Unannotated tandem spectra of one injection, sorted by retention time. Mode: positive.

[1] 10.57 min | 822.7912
384.0094 (7)
400.0443 (2)
402.0198 (3)
555.1383 (2)
561.1049 (3)
563.1479 (2)
591.2728 (3)
619.1342 (3)
643.2074 (3)
645.3168 (5)
661.2614 (9)
662.2842 (4)
716.3189 (19)
717.2975 (8)
722.3079 (2)
764.3253 (3)
795.4496 (5)
803.3762 (3)
804.3922 (100)
805.0536 (2)
805.3780 (54)
806.4057 (12)

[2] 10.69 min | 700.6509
200.1006 (1)
210.0241 (3)
228.0343 (31)
229.0110 (4)
396.8343 (1)
455.0888 (18)
456.1157 (6)
468.8982 (2)
472.9020 (5)
473.1735 (2)
473.9817 (5)
569.3419 (3)
570.1798 (3)
586.3081 (1)
587.2886 (2)
654.3497 (5)
655.3782 (1)
682.3472 (100)
683.2911 (25)
683.4352 (4)
684.3608 (4)
698.3663 (1)

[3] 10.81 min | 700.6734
199.8740 (2)
200.0814 (3)
210.0225 (5)
228.0154 (20)
229.0561 (3)
342.0290 (2)
455.1472 (14)
472.9520 (5)
473.1631 (2)
569.2136 (2)
585.3008 (2)
586.3771 (2)
612.3355 (3)
626.3502 (2)
654.2502 (1)
666.3533 (4)
680.4094 (100)
681.4083 (42)
682.3579 (74)
683.3792 (17)
684.3514 (17)
698.4014 (1)

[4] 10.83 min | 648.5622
217.9875 (7)
232.0752 (7)
307.9282 (5)
322.0087 (36)
323.0019 (4)
336.0038 (36)
336.9673 (12)
339.9634 (4)
350.0427 (63)
351.0366 (10)
367.9871 (4)
420.9982 (15)
422.0964 (4)
435.0559 (26)
436.0952 (6)
449.0515 (9)
463.0970 (18)
535.1687 (100)
536.1862 (17)
563.2284 (55)
564.2621 (12)
631.2900 (7)

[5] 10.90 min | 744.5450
266.0033 (14)
322.0093 (32)
383.9899 (65)
384.9776 (25)
411.0581 (13)
435.1534 (41)
436.1677 (17)
453.1246 (19)
483.1220 (94)
484.0647 (29)
511.1083 (100)
512.1079 (18)
583.2343 (94)
584.1840 (31)
645.2340 (34)
695.4330 (97)
696.2221 (34)
696.4701 (16)
698.4019 (14)
707.1445 (11)
725.2154 (15)
725.4456 (28)

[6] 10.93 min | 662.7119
196.0255 (2)
218.0481 (15)
236.0503 (4)
249.9779 (1)
336.0450 (95)
337.0233 (15)
338.0313 (5)
350.0432 (2)
354.0220 (10)
355.1456 (2)
434.9939 (2)
449.0770 (36)
450.1009 (10)
463.0525 (3)
467.0959 (4)
477.1320 (3)
549.2014 (100)
550.1584 (25)
551.2261 (2)
563.1655 (3)
642.3275 (4)
643.3233 (2)

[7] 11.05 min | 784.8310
234.0067 (10)
243.9856 (48)
245.0059 (7)
261.9904 (100)
262.9180 (16)
279.9570 (5)
362.0418 (16)
363.0632 (5)
363.9186 (7)
440.8909 (4)
523.0283 (17)
523.1829 (9)
524.1538 (6)
541.1055 (14)
541.8622 (4)
542.1666 (7)
623.2333 (5)
623.4974 (4)
624.2183 (7)
657.3245 (5)
756.3543 (12)
757.3525 (4)

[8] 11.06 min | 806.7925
265.9859 (15)
266.9504 (1)
283.9992 (4)
301.9713 (1)
384.0195 (91)
385.0106 (20)
385.9785 (3)
402.0120 (5)
545.1512 (32)
546.1358 (10)
547.2091 (2)
601.2682 (1)
645.2556 (100)
646.2420 (27)
647.2697 (6)
762.3308 (1)
786.2292 (1)
787.3616 (6)
788.4108 (1)

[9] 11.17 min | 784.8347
234.0161 (17)
244.0177 (50)
244.9812 (12)
262.0075 (100)
263.0240 (14)
280.0076 (3)
361.9840 (13)
363.0197 (3)
380.0121 (2)
441.0362 (3)
495.0151 (6)
523.0961 (24)
524.1238 (5)
541.1112 (12)
541.9342 (2)
542.1755 (3)
623.2012 (9)
624.1942 (3)
656.2896 (3)
756.3931 (8)
757.2945 (4)
766.1397 (2)

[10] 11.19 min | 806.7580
265.9968 (12)
267.1492 (2)
284.0027 (5)
383.4211 (1)
384.0397 (91)
385.0037 (17)
385.9611 (3)
402.0014 (7)
403.0405 (2)
463.0369 (1)
545.1615 (45)
546.1415 (9)
547.1623 (2)
563.0953 (2)
645.2544 (100)
646.2324 (25)
647.2405 (5)
786.3275 (9)
787.3845 (7)
788.3578 (2)

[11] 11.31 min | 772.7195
232.0725 (4)
266.0048 (17)
283.9832 (6)
350.0578 (41)
351.0835 (7)
352.0750 (3)
384.0256 (92)
384.9911 (20)
386.0439 (3)
402.0410 (6)
511.1703 (34)
512.1569 (8)
545.1217 (17)
546.1692 (4)
611.2766 (100)
612.2562 (25)
613.2726 (5)
645.2415 (47)
646.2651 (13)
751.3444 (7)
752.3563 (19)
753.3602 (4)

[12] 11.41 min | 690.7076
218.0308 (4)
232.0773 (9)
232.9709 (3)
250.0075 (3)
336.0161 (3)
350.0567 (72)
351.0602 (10)
352.0094 (3)
364.0378 (35)
365.0705 (9)
368.0453 (7)
381.9999 (2)
463.0828 (23)
464.1063 (6)
477.1395 (12)
478.1009 (3)
563.1864 (3)
577.2418 (100)
578.2042 (22)
579.2944 (4)
590.3643 (2)
670.3296 (6)

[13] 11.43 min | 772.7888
232.0885 (3)
266.0327 (12)
283.9933 (6)
350.0117 (36)
351.0479 (8)
383.9768 (100)
385.0142 (13)
385.9852 (3)
402.0102 (7)
511.1591 (37)
512.1216 (7)
545.1622 (14)
546.2084 (7)
611.2559 (92)
612.2310 (20)
613.3610 (5)
645.2995 (49)
646.3271 (8)
647.2857 (3)
659.4462 (2)
753.3924 (11)
754.3320 (3)

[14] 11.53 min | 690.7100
210.0901 (3)
218.0281 (5)
232.0339 (13)
233.0632 (3)
250.0341 (3)
350.0589 (71)
351.0747 (16)
351.9957 (3)
364.0288 (44)
365.0228 (7)
368.0226 (5)
382.0208 (2)
463.1177 (20)
464.1119 (4)
477.1184 (10)
478.2557 (2)
481.1421 (2)
577.2599 (100)
578.2472 (24)
579.2689 (6)
670.3182 (2)
671.3345 (3)

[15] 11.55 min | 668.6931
185.9491 (6)
196.0146 (35)
197.0248 (7)
200.1013 (5)
210.0284 (100)
210.9918 (14)
213.9980 (23)
215.0402 (5)
228.0051 (58)
229.0183 (5)
327.9601 (8)
359.1309 (3)
441.0755 (20)
442.0450 (10)
455.1642 (13)
456.1671 (3)
473.1129 (4)
555.2291 (60)
556.1934 (16)
639.8784 (3)
640.3024 (22)
641.2335 (4)

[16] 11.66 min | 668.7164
186.0256 (2)
196.0547 (32)
200.0811 (8)
210.0593 (100)
211.0210 (9)
214.0142 (16)
215.0302 (2)
228.0238 (32)
228.9314 (3)
267.9637 (3)
328.0502 (7)
342.1347 (3)
441.0920 (14)
442.1009 (3)
455.1422 (9)
459.0262 (4)
473.0303 (2)
555.2217 (50)
556.2693 (10)
640.0651 (3)
640.3749 (19)
641.3882 (5)

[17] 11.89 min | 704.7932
210.0984 (2)
232.0619 (15)
233.0188 (1)
250.0297 (6)
313.2159 (2)
350.0797 (2)
364.0586 (100)
365.0436 (22)
366.0524 (4)
382.0959 (5)
383.1125 (2)
477.1340 (27)
478.1606 (6)
479.0942 (1)
495.1394 (2)
577.3073 (1)
591.2778 (89)
592.2831 (19)
593.2715 (3)
683.3832 (1)
684.4000 (4)

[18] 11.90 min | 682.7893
200.0163 (4)
201.0842 (2)
210.0364 (100)
211.0575 (7)
223.9879 (4)
228.0196 (54)
229.0223 (5)
342.0323 (8)
352.9924 (1)
353.1867 (2)
455.1166 (24)
455.9258 (1)
456.1777 (4)
457.2738 (1)
472.3998 (2)
473.0431 (4)
569.2714 (35)
570.2332 (8)
654.3249 (15)
655.3679 (5)
659.6705 (1)

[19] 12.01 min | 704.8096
210.0579 (2)
231.9942 (13)
233.0647 (2)
250.0377 (5)
364.0360 (100)
365.0458 (18)
366.0799 (3)
382.0073 (8)
477.1302 (26)
478.1797 (3)
479.1925 (2)
495.1518 (2)
591.2932 (86)
592.2542 (20)
593.2834 (3)
684.3585 (2)
685.3674 (3)

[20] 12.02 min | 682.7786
200.0910 (4)
200.9714 (3)
210.0406 (100)
211.0161 (5)
228.0196 (47)
229.0914 (2)
313.0845 (1)
342.1309 (3)
343.1469 (1)
359.8661 (1)
426.4864 (1)
455.1053 (18)
455.7039 (2)
456.0731 (2)
472.7538 (2)
473.0403 (2)
569.2430 (32)
570.2867 (7)
618.9309 (2)
654.3594 (16)
655.3749 (2)

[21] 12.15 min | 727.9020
210.1046 (16)
211.1104 (2)
228.0651 (9)
455.1142 (2)
473.0811 (4)
569.2920 (4)
570.3341 (2)
654.3437 (2)
655.3834 (1)
681.2735 (1)
681.6436 (2)
682.3725 (100)
683.3514 (21)

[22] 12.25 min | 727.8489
210.0721 (14)
211.0839 (1)
228.0624 (8)
229.0197 (1)
455.1423 (4)
473.1339 (3)
569.3021 (2)
570.2695 (2)
654.3838 (3)
655.4984 (1)
682.3782 (100)
683.3044 (26)

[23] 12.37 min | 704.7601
210.0187 (4)
232.0009 (12)
233.2340 (1)
250.0386 (2)
268.0460 (1)
349.9331 (1)
364.0350 (100)
365.0453 (20)
366.0466 (3)
382.0059 (8)
383.0541 (2)
477.1489 (28)
478.1754 (6)
505.0670 (1)
591.2742 (84)
592.2723 (18)
593.2870 (6)
660.3264 (1)
685.3371 (2)

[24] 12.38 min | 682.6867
199.8349 (4)
210.0289 (100)
210.9824 (3)
223.9736 (3)
228.0568 (68)
229.0751 (6)
282.0220 (2)
328.0848 (2)
342.0450 (10)
359.9775 (2)
455.1023 (31)
456.1218 (2)
472.7142 (3)
473.0759 (3)
541.2096 (3)
551.2095 (2)
569.2324 (32)
570.2988 (13)
636.3655 (3)
654.3972 (17)
655.1993 (2)
655.3790 (3)

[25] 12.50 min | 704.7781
210.0909 (1)
232.0130 (11)
233.0281 (3)
250.0042 (4)
250.9977 (1)
268.1371 (1)
350.0515 (2)
364.0665 (100)
365.0918 (18)
366.0479 (3)
382.0541 (5)
383.0725 (2)
477.1395 (29)
478.1504 (5)
495.2099 (3)
577.2493 (1)
591.3079 (76)
592.2783 (19)
593.2067 (3)
660.3501 (1)
684.4247 (3)

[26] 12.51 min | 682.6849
200.1036 (8)
210.0383 (100)
211.0532 (9)
224.0595 (2)
228.0482 (51)
229.0127 (5)
281.9930 (2)
282.1534 (1)
342.0444 (6)
396.1578 (1)
427.0734 (2)
455.1253 (18)
456.0831 (3)
472.5639 (1)
472.9366 (3)
540.2958 (1)
541.1805 (2)
569.2571 (32)
570.2686 (8)
654.3779 (12)
655.4139 (4)
676.3096 (2)

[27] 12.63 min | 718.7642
232.0320 (10)
246.0701 (7)
350.1033 (4)
364.0532 (100)
365.0576 (21)
366.0435 (3)
378.0404 (49)
379.0823 (11)
380.0104 (5)
382.0739 (4)
396.0911 (5)
477.1447 (12)
478.1166 (4)
491.1655 (34)
492.1129 (6)
591.2681 (41)
592.2131 (8)
605.3141 (85)
606.2717 (18)
606.3981 (3)
607.3544 (4)
698.3727 (6)

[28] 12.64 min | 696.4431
199.8837 (5)
210.0746 (65)
211.0634 (9)
224.0558 (84)
228.0575 (48)
242.0519 (33)
296.0003 (4)
342.0557 (4)
348.0484 (100)
349.0270 (20)
356.0287 (4)
455.1046 (6)
469.1514 (16)
473.1830 (5)
487.1045 (5)
544.1954 (4)
569.2963 (18)
583.2734 (38)
584.3533 (6)
668.3796 (19)
690.3580 (6)
691.3963 (4)

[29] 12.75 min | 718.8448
232.0161 (11)
233.0285 (2)
246.0406 (9)
250.0279 (3)
250.9593 (2)
364.0410 (100)
365.0412 (22)
378.0490 (50)
379.0619 (12)
382.0268 (6)
396.1017 (6)
477.1560 (16)
491.1180 (27)
492.1479 (5)
591.2777 (42)
592.2837 (15)
593.3190 (2)
605.2894 (83)
606.3247 (16)
607.2928 (4)
698.1151 (2)
699.4327 (3)

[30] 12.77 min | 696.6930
210.0254 (96)
211.0790 (8)
214.0322 (5)
224.0420 (96)
224.9989 (14)
228.0008 (67)
228.9736 (8)
242.0717 (32)
342.0430 (5)
347.9969 (100)
349.0773 (36)
356.0490 (10)
406.0866 (8)
455.1115 (10)
469.1194 (21)
470.1478 (6)
487.1780 (6)
569.2579 (17)
570.2802 (5)
583.2505 (35)
584.2267 (15)
668.3549 (25)

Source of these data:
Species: Fungi
Acquired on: amaZon X
Study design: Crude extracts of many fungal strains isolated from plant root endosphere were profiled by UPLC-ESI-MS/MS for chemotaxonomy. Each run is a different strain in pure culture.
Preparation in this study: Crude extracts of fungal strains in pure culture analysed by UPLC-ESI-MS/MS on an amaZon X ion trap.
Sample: setting: root endosphere isolate; material: crude extract of pure fungal culture; method: UPLC-ESI-MS/MS, amaZon X
Title: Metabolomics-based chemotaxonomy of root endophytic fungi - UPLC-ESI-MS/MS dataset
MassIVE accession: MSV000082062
